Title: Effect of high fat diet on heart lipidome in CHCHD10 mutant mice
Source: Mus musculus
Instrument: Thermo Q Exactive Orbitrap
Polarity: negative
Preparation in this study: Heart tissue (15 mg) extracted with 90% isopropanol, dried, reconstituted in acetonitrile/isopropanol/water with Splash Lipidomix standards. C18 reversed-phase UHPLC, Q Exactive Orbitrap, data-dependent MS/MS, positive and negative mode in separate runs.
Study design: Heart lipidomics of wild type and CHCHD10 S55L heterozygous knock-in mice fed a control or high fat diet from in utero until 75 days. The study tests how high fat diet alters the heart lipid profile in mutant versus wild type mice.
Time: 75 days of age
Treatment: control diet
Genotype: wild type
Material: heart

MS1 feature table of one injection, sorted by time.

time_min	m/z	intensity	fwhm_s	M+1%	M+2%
15.53	786.4741	9.0e4	7	-	-
15.53	780.5511	5.9e4	12	-	-
15.53	731.5140	5.6e4	12	39	-
15.55	1195.7321	5.6e5	14	74	31
15.55	1165.6901	1.6e5	15	63	34
15.57	953.5386	1.5e5	15	51	25
15.57	856.4988	1.5e5	19	-	-
15.57	297.1528	1.1e5	90	-	-
15.57	1263.7182	9.0e4	14	105	-
15.57	871.4483	6.7e4	15	-	-
15.57	1068.6687	6.3e4	13	-	-
15.59	907.4934	8.7e4	11	-	-
15.61	748.4902	2.2e5	12	63	18
15.62	838.5607	4.4e5	15	46	15
15.62	839.5064	2.7e5	13	44	-
15.62	832.5494	1.8e5	14	53	-
15.62	939.5250	1.5e5	12	66	-
15.64	1247.7238	3.0e5	12	66	31
15.64	880.5099	1.7e5	11	60	18
15.64	860.5814	1.6e5	12	65	-
15.64	931.4950	1.1e5	14	117	-
15.64	897.5017	7.6e4	8	-	-
15.64	1315.7106	6.2e4	12	90	-
15.66	808.5140	3.1e5	15	50	-
15.66	602.4827	1.1e5	11	39	-
15.66	248.9216	7.4e4	32	-	-
15.66	866.5913	6.8e4	12	-	-
15.68	712.4927	4.6e5	13	44	9
15.68	860.4954	1.4e5	13	53	-
15.68	825.5045	1.1e5	11	26	-
15.68	905.4807	9.9e4	11	50	-
15.68	820.4683	8.5e4	13	56	-
15.68	780.4810	5.7e4	8	-	-
15.68	928.4858	5.6e4	11	-	-
15.70	838.5190	3.3e5	12	-	-
15.70	821.5284	2.8e5	12	49	15
15.70	847.4864	2.7e5	12	48	-
15.70	898.4841	2.2e5	9	55	19
15.70	837.4927	1.4e5	11	-	-
15.70	1517.0570	1.2e5	8	73	-
15.70	954.6584	1.1e5	14	-	-
15.70	1508.0896	8.6e4	9	89	57
15.70	634.8815	8.1e4	56	-	-
15.70	851.5183	7.2e4	9	-	-
15.70	326.1875	7.1e4	29	-	-
15.70	915.4711	7.0e4	11	-	-
15.72	811.4994	1.3e5	11	-	-
15.72	791.4991	1.2e5	14	41	-
15.72	892.4663	1.0e5	11	45	61
15.72	1530.0721	8.5e4	9	76	40
15.72	1539.0376	7.1e4	9	98	60
15.72	970.5762	6.8e4	12	71	-
15.72	914.4567	6.1e4	9	-	-
15.72	960.4537	5.7e4	11	94	64
15.74	902.5918	6.0e5	12	57	19
15.74	843.5102	3.6e5	11	52	15
15.74	911.4969	1.0e5	9	-	-
15.74	859.4858	9.2e4	12	-	-
15.74	873.4987	8.5e4	12	42	-
15.74	846.4710	7.8e4	12	-	-
15.74	966.4553	6.9e4	23	-	-
15.74	740.5233	6.2e4	6	-	-
15.76	744.4981	6.1e5	13	-	-
15.76	802.5484	1.9e5	14	31	-
15.76	950.5832	7.9e4	14	-	-
15.76	312.1718	6.9e4	53	-	-
15.76	753.5986	5.9e4	8	-	-
15.76	812.4865	5.6e4	7	-	-
15.78	1585.1158	9.3e4	8	77	-
15.78	858.5154	8.3e4	9	-	-
15.78	955.6621	7.1e4	13	-	-
15.78	876.4863	5.7e4	6	-	-
15.80	893.5664	6.1e5	7	47	11
15.80	1221.7465	2.0e5	8	59	32
15.80	1012.5475	1.9e5	6	65	-
15.80	961.5514	1.8e5	6	-	-
15.80	820.5508	1.8e5	10	-	-
15.80	778.5693	1.1e5	8	50	-
15.80	842.4950	8.6e4	11	-	-
15.80	960.5368	8.6e4	6	-	-
15.80	928.5458	8.4e4	6	58	-
15.80	795.5574	7.6e4	6	41	-
15.80	880.5894	6.8e4	9	-	-
15.80	1594.0851	6.6e4	9	-	-
15.82	890.5546	3.8e5	9	52	20
15.82	834.5294	3.1e5	13	54	-
15.82	870.5571	2.1e5	8	-	-
15.82	924.5604	1.3e5	9	58	-
15.82	1003.5212	1.0e5	6	-	-
15.82	1006.5331	9.6e4	6	-	-
15.82	1029.5375	8.9e4	6	-	-
15.82	1054.5242	7.5e4	5	-	-
15.82	695.9952	6.2e4	19	-	-
15.84	935.5333	3.8e5	8	56	21
15.84	1581.0819	8.4e4	6	75	-
15.84	1002.5493	6.9e4	6	-	-
15.86	986.5348	4.7e5	7	57	16
15.86	1559.1005	2.3e5	7	91	59
15.86	908.5198	1.8e5	6	-	-
15.86	1048.5057	1.1e5	5	-	-
15.86	999.4946	1.1e5	25	93	-
15.86	1055.5392	1.1e5	6	-	-
15.86	910.5169	8.5e4	5	-	-
15.88	903.5350	2.4e5	14	-	-
15.88	1206.7551	2.2e5	10	-	-
15.88	736.4931	2.1e5	12	-	-
15.88	991.6402	1.3e5	5	-	-
15.88	309.1706	1.1e5	3	-	-
15.88	1037.4940	8.3e4	5	-	-
15.90	916.5714	2.8e5	9	53	-
15.90	797.5348	1.6e5	8	-	-
15.90	810.5281	1.5e5	15	-	-
15.92	692.0002	2.9e5	69	-	-
15.92	816.5543	1.5e5	10	-	-
15.92	212.7679	1.4e5	15	-	-
15.92	235.9257	7.1e4	5	-	-
15.94	806.5353	2.1e5	13	-	-
15.94	850.9038	1.7e5	5	-	-
15.95	980.5161	4.0e5	24	-	-
15.97	212.8933	4.3e5	14	-	-
15.97	902.5314	3.5e5	29	-	-
15.97	847.5345	2.9e5	15	73	-
15.97	213.1442	5.9e4	15	-	-
15.99	852.2127	2.6e5	9	-	-
15.99	834.5650	2.2e5	8	-	-
15.99	212.5197	2.1e5	10	-	-
15.99	212.3921	6.6e4	10	-	-
16.01	850.6934	4.3e5	13	-	-
16.01	934.5234	3.9e5	29	-	-
16.01	981.5223	2.8e5	20	-	-
16.01	849.9284	2.0e5	10	-	-
16.03	850.4043	2.4e5	10	-	-
16.03	760.4925	2.2e5	15	-	-
16.03	733.5032	2.2e5	14	67	-
16.03	964.5412	1.6e5	16	-	-
16.05	790.5040	2.6e5	16	-	-
16.07	808.5371	1.7e5	11	-	-
16.07	991.6397	1.3e5	11	-	-
16.09	814.5602	3.1e5	10	-	-
16.09	894.5520	2.8e5	7	67	-
16.09	817.5562	2.7e5	8	-	-
16.11	859.5338	5.7e5	14	63	-
16.11	998.4903	1.5e5	16	-	-
16.11	890.5544	1.3e5	12	-	-
16.13	1544.0682	1.5e5	9	-	-
16.13	1037.4955	1.0e5	6	-	-
16.15	1165.9877	2.7e5	181	-	-
16.15	219.1468	1.0e5	10	-	-
16.15	1566.9645	9.9e4	16	-	-
16.16	764.5154	2.0e5	16	-	-
16.18	866.5464	5.7e5	13	-	-
16.18	774.5062	1.0e5	14	-	-
16.18	215.8579	6.5e4	12	-	-
16.20	977.5381	4.1e5	12	54	-
16.20	936.5379	1.6e5	15	-	-
16.20	908.5202	1.5e5	10	-	-
16.20	960.5363	1.5e5	12	-	-
16.20	928.5444	1.0e5	6	-	-
16.20	801.5493	9.6e4	15	-	-
16.20	1007.5357	6.8e4	12	-	-
16.22	921.5657	2.7e5	17	-	-
16.22	1012.5503	1.8e5	12	58	-
16.22	961.5479	1.6e5	12	-	-
16.22	712.4924	1.4e5	20	-	-
16.22	845.5530	1.3e5	10	24	-
16.22	297.1525	1.2e5	10	-	-
16.22	806.4956	1.1e5	8	82	-
16.22	797.5346	7.9e4	17	42	-
16.22	1039.5053	7.8e4	5	-	-
16.22	695.4651	6.8e4	15	-	-
16.22	379.2682	6.2e4	12	-	-
16.22	994.5233	5.6e4	6	-	-
16.24	812.5236	6.1e5	13	50	-
16.24	1576.0738	2.4e5	10	120	64
16.24	822.5662	2.0e5	10	-	-
16.24	694.4815	1.2e5	12	-	-
16.24	221.1541	8.2e4	10	-	-
16.24	347.0393	6.0e4	10	-	-
16.26	838.5004	5.2e5	9	54	-
16.26	986.5356	3.8e5	14	56	19
16.26	1205.7517	3.0e5	10	60	31
16.26	839.5434	2.1e5	12	-	-
16.26	906.4875	9.0e4	8	-	-
16.26	1003.5222	8.6e4	7	-	-
16.26	979.5456	8.5e4	7	-	-
16.26	1055.5388	8.1e4	15	-	-
16.26	1048.5035	7.6e4	5	-	-
16.26	525.4630	7.2e4	10	-	-
16.26	900.4715	6.6e4	7	-	-
16.28	844.5497	2.5e5	12	-	-
16.28	855.4921	1.8e5	8	-	-
16.28	922.5691	9.9e4	12	-	-
16.28	836.5809	8.6e4	7	83	-
16.28	833.5107	6.6e4	10	-	-
16.30	818.5165	3.2e5	9	48	-
16.30	767.5187	1.9e5	10	39	-
16.30	236.1049	8.9e4	9	-	-
16.30	542.4538	6.8e4	6	-	-
16.30	326.1871	6.2e4	20	-	-
16.30	312.1716	5.9e4	7	-	-
